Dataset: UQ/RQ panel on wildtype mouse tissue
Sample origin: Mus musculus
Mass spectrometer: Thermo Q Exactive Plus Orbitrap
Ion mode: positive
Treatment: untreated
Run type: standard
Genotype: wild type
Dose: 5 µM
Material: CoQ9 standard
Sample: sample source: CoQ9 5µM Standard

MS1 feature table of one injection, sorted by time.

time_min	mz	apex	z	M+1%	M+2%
9.73	812.620	1.8e4	-	-	-
9.73	744.677	1.4e4	-	-	-
9.73	671.759	1.2e4	-	-	-
9.73	681.694	1.1e4	-	-	-
9.73	803.634	1.0e4	-	-	-
9.74	685.432	2.7e4	1	49	-
9.74	618.782	1.9e4	-	-	-
9.74	679.699	1.6e4	-	-	-
9.74	810.611	1.5e4	-	-	-
9.74	619.776	1.4e4	-	-	-
9.74	858.628	1.2e4	-	-	-
9.74	639.730	1.2e4	-	-	-
9.74	816.654	1.9e4	-	-	-
9.74	618.792	1.4e4	-	-	-
9.74	842.665	1.1e4	-	-	-
9.74	615.101	1.3e4	1	57	-
9.74	678.477	1.1e4	-	-	-
9.75	891.702	1.1e4	-	-	-
9.75	834.599	1.1e4	-	-	-
9.75	601.523	2.0e4	1	45	-
9.76	789.616	2.0e4	-	-	-
9.76	685.432	2.1e4	-	-	-
9.76	708.500	1.1e4	-	-	-
9.76	784.585	1.1e4	-	-	-
9.77	787.594	2.0e4	-	-	-
9.77	944.480	2.2e4	-	-	-
9.77	605.550	1.9e4	-	-	-
9.78	758.572	2.1e4	1	49	-
9.79	812.530	2.3e4	-	-	-
9.80	836.540	2.6e4	1	55	-
9.80	789.622	1.4e4	-	-	-
9.81	904.599	1.3e4	-	-	-
9.82	909.540	1.3e4	-	-	-
9.82	816.703	1.3e4	-	-	-
9.83	889.577	1.3e4	-	-	-
9.83	641.362	1.0e4	-	-	-
9.85	790.565	1.1e4	-	-	-
9.85	941.486	2.6e4	1	52	-
9.87	943.493	1.2e4	-	-	-
9.91	787.594	1.1e4	-	-	-
9.94	816.679	1.2e4	-	-	-
9.95	814.644	1.1e4	-	-	-
9.95	905.593	1.2e4	-	-	-
9.97	787.594	1.1e4	-	-	-
10.02	911.558	1.3e4	1	52	-
10.02	624.855	1.5e4	-	-	-
10.03	931.527	1.3e4	1	54	-
10.03	634.892	1.2e4	-	-	-
10.03	910.549	2.1e4	-	-	-
10.04	908.257	1.2e4	-	-	-
10.07	816.710	1.1e4	-	-	-
10.12	906.603	1.1e4	-	-	-
10.13	790.565	1.2e4	-	-	-
10.16	816.699	1.3e4	-	-	-
10.17	787.596	1.1e4	-	-	-
10.18	708.503	1.2e4	-	-	-
10.18	601.522	1.2e4	-	-	-
10.19	836.541	1.6e4	-	-	-
10.21	790.566	1.0e4	1	68	-
10.21	787.595	1.1e4	-	-	-
10.23	812.527	1.4e4	-	-	-
10.24	601.520	1.1e4	-	-	-
10.24	789.621	1.2e4	-	-	-
10.26	814.644	1.2e4	-	-	-
10.27	816.706	1.5e4	-	-	-
10.31	816.704	1.1e4	-	-	-
10.33	816.697	1.2e4	-	-	-
10.33	790.553	1.1e4	-	-	-
10.35	812.527	1.3e4	-	-	-
10.35	787.594	1.2e4	-	-	-
10.36	701.410	1.5e4	1	47	-
10.38	648.464	2.1e4	-	-	-
10.43	814.643	1.2e4	-	-	-
10.44	812.528	1.3e4	-	-	-
10.48	814.645	1.2e4	-	-	-
10.50	648.464	2.3e4	1	40	-
10.51	790.566	1.1e4	-	-	-
10.52	816.704	1.3e4	-	-	-
10.55	812.526	1.4e4	-	-	-
10.56	814.644	1.1e4	-	-	-
10.57	648.464	2.1e4	-	-	-
10.58	787.594	1.0e4	-	-	-
10.63	816.703	1.2e4	-	-	-
10.67	787.593	1.2e4	-	-	-
10.69	790.566	1.1e4	-	-	-
10.70	816.698	1.1e4	-	-	-
10.74	814.645	1.2e4	-	-	-
10.74	816.684	1.1e4	-	-	-
10.75	816.705	1.2e4	1	35	-
10.77	836.546	1.1e4	-	-	-
10.80	812.545	1.0e4	-	-	-
10.80	888.575	1.0e4	-	-	-
10.82	816.710	1.1e4	-	-	-
10.84	812.528	1.1e4	-	-	-
10.86	812.523	1.1e4	-	-	-
10.93	634.451	1.0e4	-	-	-
10.95	814.637	1.1e4	-	-	-
10.96	648.465	2.1e4	-	-	-
11.00	812.538	1.2e4	-	-	-
11.01	816.684	1.0e4	-	-	-
11.04	812.526	1.3e4	-	-	-
11.13	812.525	1.0e4	-	-	-
11.15	816.698	1.1e4	-	-	-
11.18	812.539	1.0e4	-	-	-
11.29	669.419	1.3e4	-	-	-
11.29	625.395	1.1e4	-	-	-
11.29	709.506	1.0e4	-	-	-
11.29	816.699	1.0e4	-	-	-
11.31	812.529	1.3e4	-	-	-
11.46	648.464	2.1e4	-	-	-
